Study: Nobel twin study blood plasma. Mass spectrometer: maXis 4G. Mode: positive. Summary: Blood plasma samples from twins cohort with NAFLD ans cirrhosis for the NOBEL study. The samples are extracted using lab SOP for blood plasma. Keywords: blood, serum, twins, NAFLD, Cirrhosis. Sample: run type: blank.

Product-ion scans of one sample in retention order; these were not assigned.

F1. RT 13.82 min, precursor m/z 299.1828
mass,rel. int. [%]
80.9507,4.6
107.9651,5.5
140.9765,4.3
158.9620,3.7
162.9093,4.6
169.0395,3.9
182.1007,1.6
184.8819,4.8
186.0873,4.0
188.0806,5.1
195.1315,5.2
208.0685,6.3
217.8799,4.9
240.0478,3.0
251.9163,4.3
253.1725,4.5
255.1274,5.2
255.1569,3.7
256.1494,7.9
297.1575,3.4
297.2874,3.7
299.1834,100.0

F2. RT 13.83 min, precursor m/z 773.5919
mass,rel. int. [%]
86.0952,4.0
124.9975,5.8
184.0720,100.0
185.0769,7.4
186.0734,2.1
769.5777,2.3
769.5991,2.7
770.6016,4.5
771.0501,3.1
773.5943,11.9

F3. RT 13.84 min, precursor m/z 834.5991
mass,rel. int. [%]
124.9989,12.9
146.9820,47.3
158.9716,4.1
184.0723,100.0
185.0689,5.1
196.8651,6.1
327.1843,4.6
340.2989,4.2
429.2788,4.5
436.2999,4.9
541.5102,4.3
599.5105,4.1
629.5569,5.1
630.5408,4.1
638.5280,4.4
649.5283,6.1
649.5815,4.5
650.5286,5.6
650.5807,16.4
651.5292,10.2
651.5934,5.0
652.5320,5.4
652.6025,8.8
653.5879,4.4
668.5878,6.1
773.5046,4.2
774.5258,6.0
775.5116,4.8
775.5880,4.4
776.5958,5.3
778.5660,4.4
808.0101,5.8
831.6440,5.4
831.7113,5.9
832.5854,37.0
834.6038,76.1

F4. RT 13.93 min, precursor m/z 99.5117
mass,rel. int. [%]
78.9978,21.4
88.0031,100.0
94.9418,12.8
97.0088,100.0
97.1121,18.7
98.0071,25.7

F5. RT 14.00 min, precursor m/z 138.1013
mass,rel. int. [%]
79.0130,7.4
80.9470,88.2
96.0768,15.7
98.0955,10.3
110.0731,29.4
116.9709,24.5
118.9674,18.1
122.0823,13.2
138.0986,100.0

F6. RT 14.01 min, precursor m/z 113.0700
mass,rel. int. [%]
79.9947,56.2
86.0569,12.8
89.0014,100.0
92.0034,23.3
98.0047,34.3
100.0094,18.3
101.0098,75.8
102.0292,11.4
107.0117,16.0
111.0140,14.2
113.0696,46.1

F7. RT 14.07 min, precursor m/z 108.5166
mass,rel. int. [%]
80.9375,93.3
88.0018,100.0

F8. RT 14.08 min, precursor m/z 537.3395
mass,rel. int. [%]
80.9465,12.8
90.9752,12.0
112.0469,11.2
127.9546,12.8
130.0358,12.0
140.0683,14.0
142.0645,12.8
152.1537,11.2
172.0220,13.2
181.0736,17.2
196.8696,14.4
200.8594,38.0
206.8920,18.8
207.0031,11.2
243.1331,14.4
251.8176,16.0
258.1415,14.4
278.8002,14.0
282.2783,54.4
283.2730,14.0
305.1259,12.4
317.1962,12.0
334.1259,15.2
408.7756,14.0
419.1804,12.0
465.7775,13.6
471.7958,11.6
475.3076,13.2
479.1820,13.2
489.8085,43.6
497.0052,13.2
499.3936,14.0
507.7942,17.2
535.3101,23.6
535.5090,14.4
537.3384,100.0

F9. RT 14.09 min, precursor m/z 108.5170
mass,rel. int. [%]
75.9463,78.3
88.0004,100.0

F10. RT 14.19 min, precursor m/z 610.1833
mass,rel. int. [%]
82.9406,15.6
138.9774,12.6
151.0411,17.9
152.9733,12.0
207.0340,23.7
223.0786,15.9
239.0946,28.2
266.9977,23.7
267.9982,15.1
268.9902,12.6
281.0531,27.1
282.0480,10.6
283.0234,12.3
285.0066,46.1
286.0158,14.2
297.9335,10.3
299.0609,18.4
326.9668,16.2
344.9702,14.0
347.2696,13.4
355.0703,100.0
356.0677,35.2
360.9992,12.3
385.9568,10.3
400.9780,20.1
401.9762,16.2
415.0356,12.9
419.0029,26.0
419.9988,11.5
437.1839,10.3
476.3210,11.5
495.5208,13.7
523.6903,10.6
569.3722,16.2
608.6408,12.0
610.1886,52.2

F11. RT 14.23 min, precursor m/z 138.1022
mass,rel. int. [%]
80.9464,35.1
138.1015,100.0

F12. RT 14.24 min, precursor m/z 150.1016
mass,rel. int. [%]
80.9298,16.9
80.9513,18.9
107.0696,18.9
108.0572,12.4
116.0135,17.4
116.9718,26.9
117.9738,12.4
123.0916,43.3
124.0837,16.9
133.0733,16.9
150.1002,100.0

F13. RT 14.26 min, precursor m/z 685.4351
mass,rel. int. [%]
123.0461,12.6
162.9026,16.0
184.0850,10.2
185.1378,15.0
186.8845,11.9
219.0590,9.9
220.9545,14.7
226.9511,10.9
235.9705,11.3
242.8436,11.6
253.9216,9.6
271.9658,11.6
278.2749,16.0
308.9859,10.9
312.8649,11.9
315.2027,9.9
317.8736,12.3
327.3315,10.6
342.8601,11.6
355.1548,10.6
359.0243,11.3
425.4104,10.2
441.2809,15.4
445.2144,10.9
458.0540,9.9
458.7128,10.2
471.8268,15.7
520.3517,10.9
523.7440,9.9
537.2560,10.9
550.1046,10.2
559.5342,20.1
654.3965,12.6
683.4990,11.3
683.6088,11.6
685.4338,100.0

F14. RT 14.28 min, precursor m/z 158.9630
mass,rel. int. [%]
90.9760,100.0
102.0884,78.9
116.0475,53.6
116.9679,33.8
117.9618,36.6
119.9603,31.0
152.9813,47.9
158.9622,85.9

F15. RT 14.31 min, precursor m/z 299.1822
mass,rel. int. [%]
80.9473,8.7
83.0873,6.6
158.9563,5.2
159.9622,4.7
162.8794,2.9
162.9965,5.0
176.0289,4.7
176.9795,3.1
182.0291,5.3
224.9866,3.2
226.9017,5.0
253.0632,3.5
253.1781,13.0
262.0100,2.2
268.0021,4.4
279.2509,5.3
283.0323,4.6
296.2198,2.1
297.1786,4.4
297.3010,5.6
299.1826,100.0

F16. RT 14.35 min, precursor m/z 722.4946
mass,rel. int. [%]
327.0779,3.9
383.1394,4.4
439.2026,7.9
495.2678,8.2
496.2627,3.2
551.3298,6.1
552.3315,2.1
607.3942,3.0
663.4543,14.4
664.4570,6.2
685.4362,100.0
686.4384,33.9
687.4518,2.2

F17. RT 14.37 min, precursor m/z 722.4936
mass,rel. int. [%]
327.0757,4.1
383.1395,5.0
439.2029,5.7
495.2656,8.3
496.2691,2.1
551.3242,5.3
552.3321,2.2
607.3898,2.3
663.4536,14.4
664.4581,7.5
685.4360,100.0
686.4388,29.6
687.4374,2.8

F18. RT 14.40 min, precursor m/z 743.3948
mass,rel. int. [%]
80.9474,8.4
82.9441,3.3
83.0594,9.7
87.0539,2.1
125.0005,2.5
184.0723,15.3
663.4510,2.2
685.4343,100.0
686.4420,46.5
687.4385,10.2
743.3980,12.5

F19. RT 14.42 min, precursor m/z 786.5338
mass,rel. int. [%]
86.0950,2.9
123.0914,5.7
124.0861,100.0
124.9985,3.4
125.0825,23.2
126.0788,2.2
127.0855,3.9
184.0723,69.4
185.0741,3.7
663.4592,4.5
783.5721,2.7
784.5887,3.4

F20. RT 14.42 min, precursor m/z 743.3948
mass,rel. int. [%]
80.9474,6.9
83.0589,6.1
84.0597,2.8
184.0744,7.7
685.4357,100.0
686.4376,44.4
687.4432,10.5
743.3987,10.8

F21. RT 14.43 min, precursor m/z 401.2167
mass,rel. int. [%]
131.0839,9.7
175.0137,9.1
178.0794,10.2
184.0719,8.9
191.1433,30.5
192.1430,13.6
206.8906,15.8
225.0705,13.0
232.0469,12.5
262.0500,12.7
263.2643,8.9
264.0392,16.3
278.0754,10.5
280.0710,10.0
293.0896,10.0
299.0842,10.0
299.1305,8.9
347.0501,11.1
352.6792,62.3
353.1810,100.0
353.6801,34.4
354.1742,18.0
354.6789,19.7
360.2003,10.2
360.3415,12.5
360.6924,33.0
361.2096,11.4
381.3292,13.0
389.7068,57.3
390.2155,26.0
390.7090,13.0
392.1841,9.4
398.7222,11.1
399.1816,14.7
399.2757,9.4
399.2985,13.9

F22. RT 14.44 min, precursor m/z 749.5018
mass,rel. int. [%]
79.0637,2.4
82.9449,6.4
83.0443,2.4
83.0590,16.6
84.0602,4.3
85.0739,5.0
87.0542,100.0
87.0905,4.8
88.0548,2.4
184.0740,12.7
225.0410,2.5
289.9933,2.7
327.0697,7.4
383.1477,3.9
384.1545,2.9
439.1962,5.6
469.7099,3.2
495.2667,6.3
532.1366,2.4
543.0071,2.8
551.3346,7.1
615.2150,2.5
647.4139,2.7
663.4569,10.6
664.4442,3.2
685.4343,42.0
686.4355,36.9
687.4449,12.7
688.4365,5.2
688.4818,2.5
690.9399,2.7
691.4130,3.6
692.9348,3.1
745.4138,2.5
746.4002,7.9
749.4944,6.9

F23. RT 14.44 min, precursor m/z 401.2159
mass,rel. int. [%]
115.0588,15.4
115.9695,22.4
174.9938,14.1
182.0186,13.3
184.0760,13.7
189.1670,16.2
191.1453,17.4
208.0131,17.4
216.9253,14.9
222.0069,13.7
224.0150,15.4
226.0783,15.4
230.0607,14.5
262.0479,22.0
264.0289,15.8
278.0817,26.6
280.0751,32.8
283.2596,13.7
286.0280,15.8
323.8402,14.1
332.0297,18.7
344.6613,22.8
345.6627,17.4
352.6823,100.0
353.1740,52.7
353.6848,52.3
354.1828,38.2
354.6842,16.6
360.6971,15.8
362.1632,20.8
373.0926,14.5
379.1901,15.8
389.6588,19.9
389.6940,21.2
391.7024,14.1
397.2092,13.7

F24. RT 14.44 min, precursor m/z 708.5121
mass,rel. int. [%]
80.9460,9.0
135.0057,10.6
184.0747,54.8
213.0217,9.6
228.0914,7.7
295.0826,8.3
327.0732,36.9
341.2132,9.4
375.8377,7.5
383.1375,33.5
384.1467,9.4
402.8313,7.5
439.2021,46.0
495.2654,76.7
495.4679,9.2
496.2611,23.3
498.8650,8.5
551.2422,8.3
551.3214,35.2
552.3353,18.8
553.3405,7.9
579.9756,7.9
607.3890,41.9
608.3351,9.6
608.3841,17.5
632.2665,10.2
652.2784,9.2
663.4480,100.0
664.4531,45.4
665.4503,9.4
687.4754,16.5
688.4703,14.6
691.9392,17.5
705.5889,8.3
706.7319,8.3
706.8872,7.9

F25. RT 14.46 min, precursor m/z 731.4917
mass,rel. int. [%]
184.0730,14.2
685.4258,3.4
686.4394,80.9
687.4421,100.0
688.4476,20.0
689.4577,3.7

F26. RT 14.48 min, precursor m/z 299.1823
mass,rel. int. [%]
82.9446,4.0
96.9185,3.8
107.0868,5.3
116.0615,6.8
136.0528,4.8
138.0789,5.5
155.9659,6.8
175.1444,7.8
184.8869,16.6
189.9621,3.6
213.0998,7.8
219.1754,5.3
226.0289,4.1
239.1524,7.1
240.8433,5.5
242.0867,3.0
253.1682,8.3
257.1472,7.0
263.1683,5.1
273.7178,3.0
283.1633,3.3
284.1563,3.1
297.2673,5.6
297.3055,8.6
299.1831,100.0

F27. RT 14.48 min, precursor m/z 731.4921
mass,rel. int. [%]
86.0988,2.4
165.1126,2.5
184.0721,41.9
216.9198,3.9
223.8702,2.2
380.1217,2.3
419.2477,2.2
438.1143,2.3
588.8717,2.2
626.7698,2.1
664.4480,2.6
685.4423,3.0
686.3030,2.1
686.4386,66.7
687.3291,2.2
687.4402,100.0
688.4518,13.8
689.4509,3.9
704.4538,2.2
728.7137,2.2
728.9103,2.2
729.5950,4.7

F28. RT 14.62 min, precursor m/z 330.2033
mass,rel. int. [%]
84.0631,3.0
123.1166,3.2
124.0502,2.5
124.0861,53.1
125.0680,4.7
125.0838,4.0
148.0885,8.0
149.0932,2.9
165.1121,45.2
166.0981,5.2
166.1140,3.8
167.1014,2.5
175.9661,2.2
181.8586,2.5
190.0956,2.3
191.1190,3.2
206.1458,2.8
207.1236,100.0
208.1259,8.1
214.8563,2.5
218.8652,6.1
230.1402,6.8
231.1349,2.9
232.1328,2.3
232.1543,3.3
256.2759,3.2
265.8749,2.1
268.8682,2.1
272.1467,4.8
283.1880,2.3
286.8573,3.3
298.0639,2.2
306.8611,2.2
311.3174,3.2
330.2005,16.1

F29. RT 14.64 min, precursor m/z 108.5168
mass,rel. int. [%]
75.9441,22.1
83.9995,49.0
88.0026,100.0
97.0000,46.1
98.0112,36.5

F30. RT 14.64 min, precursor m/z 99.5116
mass,rel. int. [%]
78.9987,14.8
79.9960,3.7
83.9982,4.6
84.9912,2.4
86.9107,2.1
88.0037,47.4
89.0014,15.6
97.0090,100.0
98.0057,11.7

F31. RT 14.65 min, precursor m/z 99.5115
mass,rel. int. [%]
78.9984,16.7
79.9952,2.6
83.9952,3.9
88.0035,55.0
89.0009,9.3
93.0007,2.5
97.0088,100.0
98.0060,19.5

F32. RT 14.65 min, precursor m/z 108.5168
mass,rel. int. [%]
78.9974,15.9
83.9936,5.4
88.0027,82.7
88.9992,11.9
97.0079,52.7
97.9454,9.4
98.0124,100.0
100.0126,46.2
106.0148,56.7

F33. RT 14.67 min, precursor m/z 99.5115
mass,rel. int. [%]
78.9986,12.3
83.9961,5.1
88.0034,76.7
89.0020,6.7
97.0088,100.0
98.0064,26.8

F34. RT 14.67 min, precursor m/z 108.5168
mass,rel. int. [%]
77.9988,12.5
78.9957,52.3
83.9989,27.3
85.9426,17.0
88.0051,35.6
89.0077,14.0
89.9488,13.3
96.0095,14.0
97.0101,38.3
98.0101,100.0
100.0091,12.9
107.0154,14.0

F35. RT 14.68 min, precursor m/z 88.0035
mass,rel. int. [%]
75.9362,29.0
78.9984,100.0
83.9948,73.8

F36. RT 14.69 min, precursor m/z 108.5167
mass,rel. int. [%]
81.9381,10.7
88.0042,11.0
89.9082,8.5
96.0067,19.2
96.9924,15.1
98.0131,100.0

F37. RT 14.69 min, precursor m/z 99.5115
mass,rel. int. [%]
78.9979,15.1
79.0166,2.6
83.9371,2.5
83.9965,7.9
85.0218,3.7
87.9491,2.5
88.0038,72.5
89.0006,25.8
92.0034,3.0
93.0016,4.7
93.9996,3.1
94.0318,4.3
97.0083,100.0
98.0036,19.0

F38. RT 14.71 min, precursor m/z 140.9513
mass,rel. int. [%]
82.0238,7.9
85.9429,3.5
96.9701,7.1
97.9663,2.8
101.9420,2.0
102.9695,2.8
112.9632,4.2
113.9415,3.7
115.8414,4.8
115.9626,2.2
116.0037,2.5
116.9726,7.6
118.9669,18.6
119.9556,3.7
120.9663,2.2
121.0149,4.5
121.1003,3.3
121.9549,3.2
126.9362,6.0
126.9709,15.9
127.9635,4.1
128.9625,8.5
130.9776,2.5
131.9479,2.5
133.9742,3.0
137.9884,4.4
140.9511,100.0

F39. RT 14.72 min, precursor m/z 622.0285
mass,rel. int. [%]
125.9916,6.1
128.0802,4.6
148.9436,5.5
167.9365,7.9
223.1237,4.7
226.9244,4.5
227.9240,4.5
229.9167,6.2
230.9286,4.6
242.9211,5.2
245.9358,9.2
248.9107,5.6
252.9317,6.1
254.9316,9.3
266.8299,5.4
266.9339,4.5
269.9366,7.5
274.9283,5.5
311.9477,7.6
331.9516,8.4
338.2474,4.6
370.9581,4.5
374.0249,4.5
389.3619,5.7
393.9685,8.8
415.9424,6.3
415.9682,10.3
455.9807,10.7
477.3042,4.8
477.9942,7.0
501.2371,4.5
535.6635,5.4
536.0480,5.6
545.0875,4.6
558.0079,9.6
622.0249,100.0

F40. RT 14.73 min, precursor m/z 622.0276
mass,rel. int. [%]
149.9475,3.2
180.8989,2.6
216.9792,2.0
225.9302,3.5
227.9234,4.5
245.9374,3.3
247.9137,2.0
267.9399,3.6
274.9258,3.5
287.9382,2.2
305.9576,2.4
334.8051,2.6
351.9586,4.9
372.3323,2.1
391.9769,3.2
393.9707,5.2
402.2014,2.9
413.9724,2.7
424.6754,2.0
434.2205,2.2
455.9815,3.6
457.9816,3.1
465.2299,2.3
475.9917,2.7
477.9900,5.3
488.7815,2.1
533.7275,2.0
539.7673,2.6
540.0068,13.7
541.0154,2.1
550.4241,2.6
558.0057,2.4
558.2894,2.1
560.2432,2.2
578.6797,2.9
622.0281,100.0
